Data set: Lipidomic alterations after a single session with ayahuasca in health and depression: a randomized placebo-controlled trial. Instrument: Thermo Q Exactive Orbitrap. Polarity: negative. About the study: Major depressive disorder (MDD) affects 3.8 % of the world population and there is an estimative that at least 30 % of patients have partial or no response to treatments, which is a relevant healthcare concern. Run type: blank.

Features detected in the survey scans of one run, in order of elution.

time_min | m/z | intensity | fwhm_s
3.43 | 279.0391 | 1.3e5 | 9
3.43 | 412.9502 | 1.1e5 | 44
3.43 | 187.1339 | 1.0e5 | 7
3.43 | 599.0068 | 9.5e4 | 16
3.43 | 258.9163 | 8.8e4 | 28
3.43 | 518.9659 | 7.5e4 | 6
3.43 | 375.2022 | 7.2e4 | 5
3.43 | 401.2181 | 7.0e4 | 13
3.44 | 330.9469 | 1.8e5 | 31
3.44 | 378.9850 | 1.5e5 | 23
3.44 | 216.9846 | 1.0e5 | 12
3.44 | 309.0319 | 1.0e5 | 17
3.44 | 468.8366 | 9.4e4 | 24
3.44 | 416.9745 | 9.0e4 | 12
3.44 | 492.9619 | 8.5e4 | 23
3.44 | 243.1601 | 7.8e4 | 94
3.44 | 346.9958 | 7.0e4 | 7
3.45 | 343.0369 | 3.4e5 | 17
3.45 | 203.9828 | 2.3e5 | 58
3.45 | 457.9983 | 1.2e5 | 30
3.45 | 194.9817 | 1.0e5 | 13
3.45 | 418.9545 | 8.7e4 | 12
3.45 | 354.9078 | 8.2e4 | 8
3.45 | 257.1030 | 8.0e4 | 91
3.45 | 349.8750 | 7.5e4 | 5
3.46 | 318.9950 | 4.0e5 | 37
3.46 | 157.0355 | 1.9e5 | 15
3.46 | 222.9764 | 1.6e5 | 14
3.46 | 178.9782 | 1.1e5 | 19
3.46 | 188.9719 | 8.9e4 | 51
3.46 | 232.9308 | 8.4e4 | 8
3.46 | 272.9228 | 7.8e4 | 24
3.46 | 213.1135 | 7.4e4 | 13
3.47 | 217.0121 | 3.9e5 | 38
3.47 | 268.9014 | 3.4e5 | 153
3.47 | 379.0036 | 3.4e5 | 14
3.47 | 433.9551 | 2.2e5 | 41
3.47 | 264.9462 | 2.0e5 | 45
3.47 | 428.9149 | 1.6e5 | 21
3.47 | 188.0051 | 1.0e5 | 23
